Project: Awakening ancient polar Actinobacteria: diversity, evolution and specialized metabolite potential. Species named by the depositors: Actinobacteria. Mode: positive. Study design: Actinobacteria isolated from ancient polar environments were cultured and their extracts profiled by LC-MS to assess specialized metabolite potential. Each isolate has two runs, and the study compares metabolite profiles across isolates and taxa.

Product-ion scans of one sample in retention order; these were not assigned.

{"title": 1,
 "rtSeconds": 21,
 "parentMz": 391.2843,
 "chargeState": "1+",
 "ms2": [[106.973, 6], [114.884, 6], [126.897, 7], [143.877, 7], [149.023, 100], [158.114, 7], [167.034, 12], [173.146, 7], [175.194, 6], [186.070, 7], [190.925, 6], [205.044, 6], [218.051, 7], [257.160, 9], [257.295, 9], [257.304, 8], [274.057, 6], [279.159, 18], [279.175, 6], [281.888, 5], [284.065, 25], [304.361, 7]]}

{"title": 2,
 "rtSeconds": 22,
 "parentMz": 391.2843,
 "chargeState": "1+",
 "ms2": [[129.999, 7], [143.878, 8], [149.023, 100], [153.913, 7], [164.048, 6], [167.034, 27], [220.139, 8], [223.032, 6], [256.140, 7], [279.158, 23], [283.104, 6], [284.065, 24], [311.279, 6], [319.077, 6], [329.682, 11], [339.989, 6], [342.282, 7], [347.716, 6], [373.462, 9], [389.779, 21]]}

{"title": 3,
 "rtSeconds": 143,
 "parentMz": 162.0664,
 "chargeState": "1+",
 "ms2": [[50.987, 36], [52.026, 35], [57.055, 36], [89.088, 51], [114.002, 41], [132.049, 64], [150.984, 39], [153.064, 99], [155.066, 100]]}

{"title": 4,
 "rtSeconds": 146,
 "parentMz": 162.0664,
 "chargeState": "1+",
 "ms2": [[55.890, 24], [58.021, 24], [67.095, 30], [76.899, 26], [86.938, 24], [86.942, 29], [89.965, 43], [114.148, 27], [116.921, 28], [123.157, 30], [125.909, 29], [128.107, 38], [130.061, 28], [132.049, 28], [139.967, 29], [153.064, 100], [154.869, 30], [157.006, 29]]}

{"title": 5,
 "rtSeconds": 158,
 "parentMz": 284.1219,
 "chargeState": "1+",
 "ms2": [[89.966, 3], [110.071, 4], [125.000, 7], [126.897, 3], [130.050, 2], [139.045, 2], [160.977, 11], [166.061, 3], [183.197, 3], [186.993, 5], [195.074, 5], [212.118, 16], [215.959, 2], [222.969, 48], [224.118, 5], [227.100, 33], [233.846, 2], [237.084, 100], [238.088, 9], [257.139, 11], [257.233, 4], [257.299, 4], [257.308, 2], [261.251, 3], [262.914, 2], [275.089, 4], [275.108, 7]]}

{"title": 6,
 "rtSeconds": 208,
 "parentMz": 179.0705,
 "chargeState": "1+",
 "ms2": [[57.070, 4], [155.019, 2], [156.054, 39], [158.997, 6], [165.060, 100], [177.007, 9]]}

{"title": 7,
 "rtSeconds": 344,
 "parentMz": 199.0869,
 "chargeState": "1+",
 "ms2": [[72.938, 4], [79.014, 5], [89.965, 7], [124.017, 4], [125.003, 10], [125.071, 7], [143.878, 6], [153.102, 12], [158.003, 100], [176.013, 64], [185.052, 6]]}

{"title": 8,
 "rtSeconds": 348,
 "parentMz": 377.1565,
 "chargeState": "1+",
 "ms2": [[216.088, 72], [217.091, 6], [284.065, 3], [345.130, 100], [346.134, 15]]}

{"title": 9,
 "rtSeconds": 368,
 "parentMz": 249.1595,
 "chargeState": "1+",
 "ms2": [[63.046, 2], [71.093, 2], [89.968, 3], [93.091, 2], [112.087, 2], [131.966, 2], [136.076, 44], [138.829, 2], [146.993, 2], [181.097, 5], [204.138, 100], [205.141, 7], [232.132, 2]]}

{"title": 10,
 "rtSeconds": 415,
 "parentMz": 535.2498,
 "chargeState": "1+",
 "ms2": [[160.076, 2], [202.119, 6], [204.065, 5], [213.135, 2], [221.092, 11], [267.145, 5], [284.066, 4], [288.134, 17], [289.118, 75], [290.122, 5], [306.144, 7], [333.155, 2], [345.155, 4], [379.207, 2], [387.165, 17], [389.767, 3], [397.218, 100], [398.222, 8], [405.176, 8], [415.229, 13]]}

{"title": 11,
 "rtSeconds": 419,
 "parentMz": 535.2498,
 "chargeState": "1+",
 "ms2": [[202.119, 5], [204.066, 5], [221.092, 11], [267.145, 5], [284.066, 6], [288.134, 15], [289.118, 87], [290.121, 8], [299.171, 3], [306.144, 8], [333.155, 4], [345.155, 4], [379.209, 3], [387.165, 20], [388.167, 3], [389.719, 2], [389.766, 3], [397.219, 100], [398.222, 11], [405.176, 7], [415.229, 13], [448.712, 2]]}

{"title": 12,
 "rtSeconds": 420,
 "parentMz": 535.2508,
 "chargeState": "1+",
 "ms2": [[160.076, 2], [202.119, 6], [204.065, 5], [221.092, 8], [267.145, 3], [284.066, 7], [288.134, 17], [289.118, 77], [290.122, 8], [306.144, 7], [329.678, 2], [333.155, 4], [345.155, 5], [379.208, 4], [387.165, 20], [389.759, 4], [397.218, 100], [398.222, 12], [405.175, 7], [415.229, 13], [418.669, 3]]}

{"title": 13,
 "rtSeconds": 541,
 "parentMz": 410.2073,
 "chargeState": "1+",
 "ms2": [[159.092, 16], [161.107, 3], [173.107, 4], [178.156, 2], [203.118, 6], [245.131, 2], [276.149, 22], [277.154, 4], [284.066, 8], [287.956, 2], [290.722, 2], [293.149, 100], [294.153, 13], [329.655, 4], [373.418, 3], [389.765, 4], [389.817, 2]]}

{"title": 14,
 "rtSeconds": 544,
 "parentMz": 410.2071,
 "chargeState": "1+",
 "ms2": [[101.887, 3], [108.910, 3], [143.862, 3], [159.091, 16], [174.984, 5], [203.117, 6], [231.065, 4], [249.975, 5], [257.238, 5], [273.223, 3], [276.150, 23], [277.154, 6], [284.066, 15], [293.149, 100], [294.153, 9], [329.658, 5], [331.991, 3], [335.142, 5], [379.993, 3], [389.776, 10], [399.868, 3], [407.422, 4]]}

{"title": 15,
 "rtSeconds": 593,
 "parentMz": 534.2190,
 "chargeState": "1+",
 "ms2": [[183.076, 42], [189.112, 6], [204.065, 39], [209.945, 6], [213.064, 5], [247.778, 6], [256.112, 5], [257.136, 6], [284.066, 18], [310.696, 4], [313.150, 100], [314.152, 6], [329.696, 8], [339.722, 5], [359.756, 6], [386.133, 21], [389.742, 5], [389.775, 12], [389.808, 8], [396.186, 5], [404.144, 22], [414.198, 47], [415.200, 9], [418.665, 8], [436.307, 5], [448.437, 5], [448.750, 8], [450.848, 5]]}

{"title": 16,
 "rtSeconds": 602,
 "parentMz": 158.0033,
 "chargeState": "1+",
 "ms2": [[66.072, 5], [78.997, 11], [89.966, 13], [93.013, 9], [97.008, 100], [105.127, 7], [106.992, 40], [125.003, 98], [130.008, 7], [135.118, 6], [141.925, 6], [148.018, 11]]}

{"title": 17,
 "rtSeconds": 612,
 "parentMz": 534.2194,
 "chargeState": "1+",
 "ms2": [[165.065, 3], [183.076, 31], [204.065, 18], [236.949, 2], [249.997, 2], [284.065, 6], [313.150, 100], [314.153, 4], [329.695, 3], [335.176, 2], [357.234, 2], [373.182, 4], [386.134, 18], [389.759, 4], [397.220, 3], [404.144, 19], [414.197, 31], [415.204, 2], [418.680, 3], [448.751, 3]]}

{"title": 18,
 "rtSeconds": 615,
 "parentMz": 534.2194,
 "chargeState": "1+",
 "ms2": [[165.066, 3], [183.076, 31], [204.065, 16], [284.066, 4], [295.141, 2], [313.150, 100], [373.184, 2], [386.134, 21], [389.802, 2], [404.144, 21], [414.198, 34]]}

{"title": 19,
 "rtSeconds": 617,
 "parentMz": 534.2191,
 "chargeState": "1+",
 "ms2": [[165.066, 3], [183.076, 27], [204.065, 17], [284.066, 3], [313.150, 100], [386.134, 20], [389.758, 3], [404.145, 20], [414.197, 32]]}

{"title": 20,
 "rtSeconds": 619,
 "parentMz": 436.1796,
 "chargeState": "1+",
 "ms2": [[206.090, 31], [207.074, 4], [207.093, 3], [224.101, 21], [232.069, 4], [234.084, 3], [250.080, 5], [252.095, 4], [262.117, 3], [284.065, 6], [301.126, 2], [306.105, 4], [317.122, 27], [323.132, 26], [335.132, 76], [336.136, 9], [345.117, 9], [363.127, 7], [373.426, 2], [374.144, 3], [389.796, 2], [418.169, 100], [419.173, 17]]}

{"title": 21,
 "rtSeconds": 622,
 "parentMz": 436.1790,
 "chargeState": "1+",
 "ms2": [[125.912, 2], [206.090, 34], [207.074, 4], [207.093, 4], [222.084, 4], [224.100, 27], [232.069, 5], [250.078, 4], [252.095, 6], [262.116, 4], [284.065, 6], [301.125, 3], [306.105, 4], [317.121, 25], [323.132, 26], [324.117, 2], [324.136, 2], [335.132, 78], [336.135, 8], [345.115, 7], [347.130, 2], [363.127, 9], [374.144, 3], [389.741, 3], [389.770, 3], [392.154, 3], [418.168, 100], [419.172, 19]]}

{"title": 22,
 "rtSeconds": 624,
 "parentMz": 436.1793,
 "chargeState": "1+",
 "ms2": [[125.909, 6], [137.175, 5], [143.875, 6], [172.870, 5], [185.026, 5], [206.090, 84], [207.074, 10], [222.085, 6], [224.100, 49], [232.069, 7], [234.084, 9], [250.080, 8], [252.096, 7], [255.057, 6], [284.066, 21], [306.106, 9], [317.122, 66], [318.124, 6], [323.132, 31], [329.121, 6], [329.717, 6], [335.132, 100], [336.135, 11], [345.116, 23], [363.128, 17], [389.782, 12], [389.800, 6], [418.673, 8]]}

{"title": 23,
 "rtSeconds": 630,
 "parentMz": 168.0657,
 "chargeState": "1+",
 "ms2": [[84.960, 100], [102.970, 7], [125.986, 40], [143.997, 45], [162.008, 9]]}

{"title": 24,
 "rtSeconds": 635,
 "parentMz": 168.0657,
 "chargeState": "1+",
 "ms2": [[84.960, 100], [102.970, 7], [125.986, 41], [143.997, 45], [162.008, 9]]}

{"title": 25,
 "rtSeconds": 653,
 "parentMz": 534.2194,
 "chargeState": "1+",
 "ms2": [[149.060, 5], [165.174, 5], [174.092, 5], [183.076, 33], [204.065, 19], [204.996, 6], [224.979, 5], [236.261, 5], [246.760, 5], [249.978, 8], [284.066, 21], [292.246, 6], [313.150, 100], [314.152, 6], [329.669, 8], [373.419, 6], [375.456, 6], [386.134, 16], [389.821, 13], [404.144, 17], [406.449, 6], [414.198, 33], [418.656, 6], [421.979, 5], [436.963, 5], [448.717, 10], [526.233, 5], [530.712, 5]]}

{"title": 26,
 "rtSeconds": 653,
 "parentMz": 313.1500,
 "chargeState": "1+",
 "ms2": [[89.968, 8], [149.924, 6], [152.094, 6], [183.076, 100], [190.239, 5], [202.788, 6], [245.889, 6], [283.874, 7], [284.066, 21], [290.220, 5], [291.875, 5], [305.858, 6], [309.216, 5], [309.226, 4]]}

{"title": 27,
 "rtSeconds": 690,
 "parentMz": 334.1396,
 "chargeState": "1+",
 "ms2": [[82.991, 6], [89.089, 6], [124.060, 8], [143.874, 7], [150.131, 7], [154.204, 6], [157.097, 25], [164.860, 7], [169.024, 7], [176.071, 10], [178.051, 9], [188.144, 8], [191.162, 8], [199.252, 7], [203.121, 6], [218.861, 5], [222.076, 100], [223.080, 10], [244.850, 7], [253.846, 6], [257.147, 7], [257.188, 8], [284.065, 28], [329.724, 13]]}

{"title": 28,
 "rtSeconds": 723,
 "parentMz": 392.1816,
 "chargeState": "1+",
 "ms2": [[149.023, 33], [166.180, 3], [167.034, 8], [167.117, 5], [189.123, 10], [203.139, 3], [232.202, 3], [232.756, 3], [237.053, 3], [246.798, 3], [259.842, 4], [267.213, 4], [272.159, 4], [275.813, 4], [284.065, 11], [287.139, 100], [288.141, 13], [302.778, 3], [311.097, 3], [335.177, 3], [338.689, 3], [350.170, 32], [351.173, 7], [373.447, 4], [386.465, 3], [389.788, 10], [390.377, 3]]}

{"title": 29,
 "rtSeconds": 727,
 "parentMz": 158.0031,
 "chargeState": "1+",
 "ms2": [[73.075, 6], [78.997, 15], [89.966, 11], [97.008, 100], [101.091, 5], [106.992, 35], [120.024, 9], [120.031, 7], [121.032, 7], [125.003, 80], [126.948, 7], [141.067, 9], [148.019, 14]]}

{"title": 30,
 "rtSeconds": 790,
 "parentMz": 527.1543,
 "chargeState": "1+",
 "ms2": [[144.815, 5], [152.199, 6], [165.988, 5], [198.953, 4], [205.240, 4], [284.066, 15], [329.696, 7], [331.081, 100], [332.084, 8], [335.193, 5], [389.766, 10], [418.703, 5], [448.757, 7], [472.676, 6], [478.515, 4], [509.693, 4]]}

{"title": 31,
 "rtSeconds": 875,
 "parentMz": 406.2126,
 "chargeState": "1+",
 "ms2": [[111.103, 4], [118.156, 3], [166.107, 4], [171.147, 4], [174.128, 14], [205.974, 3], [210.066, 4], [213.139, 12], [215.835, 4], [222.767, 3], [256.757, 4], [257.262, 5], [257.312, 4], [258.232, 5], [263.812, 3], [275.138, 100], [276.142, 7], [284.066, 13], [290.117, 21], [294.093, 4], [299.342, 3], [307.144, 24], [308.146, 7], [312.318, 4], [350.992, 4], [373.430, 5], [389.760, 6], [389.802, 5]]}

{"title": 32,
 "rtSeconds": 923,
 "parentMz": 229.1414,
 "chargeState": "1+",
 "ms2": [[52.060, 7], [62.971, 8], [64.977, 6], [89.966, 9], [95.044, 6], [99.123, 6], [118.851, 7], [125.906, 8], [128.861, 7], [142.184, 7], [161.911, 7], [163.965, 7], [169.097, 13], [175.148, 100], [176.151, 7], [193.159, 97], [194.161, 12], [221.952, 7]]}

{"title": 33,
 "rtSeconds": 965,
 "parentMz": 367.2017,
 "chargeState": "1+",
 "ms2": [[157.101, 3], [174.128, 58], [175.131, 7], [222.127, 6], [268.133, 100], [269.136, 9], [284.066, 5], [321.195, 7], [331.281, 3]]}

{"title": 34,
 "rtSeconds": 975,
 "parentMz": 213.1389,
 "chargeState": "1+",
 "ms2": [[84.960, 10], [89.967, 3], [111.105, 2], [122.084, 3], [125.986, 84], [126.047, 2], [143.868, 3], [143.997, 100], [162.007, 19], [167.013, 18], [185.023, 9]]}

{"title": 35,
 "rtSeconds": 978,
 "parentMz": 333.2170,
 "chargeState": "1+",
 "ms2": [[89.966, 4], [103.869, 2], [157.936, 2], [174.128, 17], [175.132, 3], [188.143, 3], [193.049, 2], [228.739, 2], [234.149, 100], [235.152, 5], [257.296, 3], [272.229, 3], [284.066, 8], [287.212, 4], [288.099, 2], [296.078, 3], [314.283, 2]]}

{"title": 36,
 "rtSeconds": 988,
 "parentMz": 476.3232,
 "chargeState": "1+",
 "ms2": [[123.004, 5], [138.123, 5], [164.093, 100], [250.008, 5], [257.253, 6], [260.065, 5], [284.066, 19], [320.317, 6], [389.784, 11], [392.824, 5], [402.996, 5], [412.204, 5], [412.990, 6], [418.695, 6], [431.862, 6], [448.682, 8], [451.859, 6], [468.749, 4], [472.661, 7]]}

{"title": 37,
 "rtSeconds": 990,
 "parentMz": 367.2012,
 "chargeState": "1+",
 "ms2": [[104.933, 2], [106.946, 2], [111.000, 2], [117.847, 2], [126.898, 3], [128.048, 2], [130.066, 2], [174.128, 54], [175.132, 6], [222.128, 5], [243.208, 2], [249.992, 2], [250.779, 2], [257.265, 2], [257.303, 3], [268.133, 100], [269.136, 10], [284.066, 9], [321.196, 8], [329.657, 4], [356.940, 2]]}

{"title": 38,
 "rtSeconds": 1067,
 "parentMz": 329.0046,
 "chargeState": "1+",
 "ms2": [[98.984, 46], [165.983, 2], [174.992, 48], [175.995, 3], [176.989, 24], [193.002, 3], [250.003, 3], [251.000, 51], [252.003, 7], [252.997, 100], [282.347, 2], [284.066, 7], [320.790, 3]]}

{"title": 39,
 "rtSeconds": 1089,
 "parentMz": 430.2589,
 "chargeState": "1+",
 "ms2": [[116.965, 3], [118.988, 3], [147.872, 3], [198.095, 3], [199.197, 3], [204.840, 3], [213.254, 3], [215.027, 3], [221.028, 3], [226.951, 3], [257.818, 3], [270.148, 3], [272.129, 5], [282.149, 7], [284.066, 11], [312.945, 3], [329.675, 5], [362.926, 4], [366.243, 5], [367.104, 3], [376.226, 5], [387.235, 9], [389.799, 9], [394.237, 100], [395.240, 23], [407.136, 3], [418.664, 5]]}

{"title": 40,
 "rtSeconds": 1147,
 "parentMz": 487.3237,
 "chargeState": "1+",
 "ms2": [[132.041, 2], [135.038, 2], [176.115, 2], [228.737, 3], [257.276, 3], [257.299, 5], [284.066, 9], [295.053, 2], [311.309, 2], [313.661, 2], [335.778, 2], [364.237, 2], [373.460, 3], [389.748, 7], [435.717, 2], [445.276, 100], [446.280, 21], [448.743, 4], [472.654, 3]]}

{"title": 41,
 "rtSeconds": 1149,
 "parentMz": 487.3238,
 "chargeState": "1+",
 "ms2": [[228.753, 2], [257.302, 2], [284.066, 7], [329.673, 2], [342.298, 3], [389.745, 3], [418.722, 3], [445.276, 100], [446.279, 19], [448.724, 3], [472.700, 3]]}

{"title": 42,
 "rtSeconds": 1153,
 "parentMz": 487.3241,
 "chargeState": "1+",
 "ms2": [[257.324, 2], [284.065, 5], [389.785, 4], [445.276, 100], [446.280, 21]]}

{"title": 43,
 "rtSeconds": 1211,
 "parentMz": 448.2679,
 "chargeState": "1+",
 "ms2": [[146.928, 2], [161.077, 3], [168.993, 2], [175.889, 3], [214.122, 17], [232.133, 100], [257.323, 4], [276.340, 2], [281.039, 3], [284.066, 11], [301.950, 3], [329.718, 3], [359.140, 3], [364.115, 3], [372.026, 2], [376.388, 3], [379.191, 2], [389.791, 8], [427.968, 2]]}

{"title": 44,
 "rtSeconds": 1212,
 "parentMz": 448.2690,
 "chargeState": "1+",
 "ms2": [[125.893, 2], [143.856, 2], [214.122, 15], [232.133, 100], [249.964, 2], [257.212, 2], [257.313, 3], [274.339, 2], [284.066, 6], [284.357, 2], [329.720, 2], [373.405, 3], [389.768, 5], [389.789, 3], [410.812, 2], [412.248, 3]]}

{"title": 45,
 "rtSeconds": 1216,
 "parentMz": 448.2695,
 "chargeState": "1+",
 "ms2": [[184.135, 2], [192.916, 2], [196.111, 3], [214.122, 21], [226.145, 2], [232.133, 100], [257.311, 2], [284.066, 7], [293.164, 2], [340.213, 2], [389.779, 5], [389.827, 2], [412.245, 3], [418.665, 2]]}

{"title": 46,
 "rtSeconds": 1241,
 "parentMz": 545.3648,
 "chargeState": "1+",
 "ms2": [[143.880, 3], [162.907, 2], [177.836, 2], [189.029, 2], [197.187, 2], [201.970, 2], [210.896, 3], [252.028, 2], [257.301, 3], [276.188, 3], [284.065, 9], [289.229, 2], [315.188, 3], [329.673, 4], [335.208, 3], [389.782, 6], [416.939, 3], [418.695, 4], [448.720, 5], [472.670, 4], [486.880, 2], [487.162, 3], [503.318, 100], [504.321, 23], [533.963, 2]]}

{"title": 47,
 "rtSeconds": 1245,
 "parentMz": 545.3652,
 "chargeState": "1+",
 "ms2": [[148.881, 2], [248.126, 2], [249.997, 3], [257.290, 2], [284.066, 9], [289.730, 2], [329.663, 4], [335.176, 3], [358.391, 3], [371.457, 2], [389.699, 2], [389.739, 6], [389.803, 2], [400.007, 2], [411.679, 2], [418.685, 3], [448.708, 3], [451.120, 2], [456.353, 2], [472.655, 4], [503.318, 100], [504.321, 25], [525.103, 3]]}

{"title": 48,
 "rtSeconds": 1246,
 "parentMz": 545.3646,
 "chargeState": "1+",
 "ms2": [[143.864, 2], [155.092, 2], [156.180, 2], [166.040, 2], [257.313, 2], [257.325, 2], [270.892, 2], [284.065, 7], [290.909, 2], [327.992, 2], [335.158, 2], [346.429, 2], [362.996, 2], [366.733, 2], [375.289, 2], [389.203, 2], [389.761, 4], [389.796, 2], [399.256, 2], [415.908, 2], [448.736, 3], [503.318, 100], [504.321, 29]]}

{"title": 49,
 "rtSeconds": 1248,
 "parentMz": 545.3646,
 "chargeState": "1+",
 "ms2": [[232.826, 2], [257.174, 2], [284.066, 10], [304.960, 2], [307.193, 3], [329.692, 4], [373.460, 3], [389.766, 7], [399.705, 2], [419.175, 2], [429.878, 2], [448.743, 3], [456.294, 2], [485.439, 3], [503.318, 100], [504.321, 25], [505.322, 5], [537.767, 4]]}

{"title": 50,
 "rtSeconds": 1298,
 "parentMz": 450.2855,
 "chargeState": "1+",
 "ms2": [[216.138, 25], [217.141, 3], [234.148, 100], [235.152, 11], [414.263, 2]]}

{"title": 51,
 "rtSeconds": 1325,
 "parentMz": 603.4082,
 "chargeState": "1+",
 "ms2": [[195.874, 3], [207.141, 3], [250.003, 4], [257.322, 5], [271.976, 5], [284.066, 15], [290.963, 4], [302.361, 4], [305.116, 4], [313.150, 3], [325.142, 4], [329.705, 5], [336.146, 3], [336.777, 4], [350.151, 3], [371.426, 4], [373.457, 4], [389.773, 8], [389.807, 5], [418.686, 4], [431.934, 4], [448.768, 6], [472.659, 5], [503.221, 5], [515.220, 4], [561.359, 100], [562.363, 29], [577.139, 3]]}
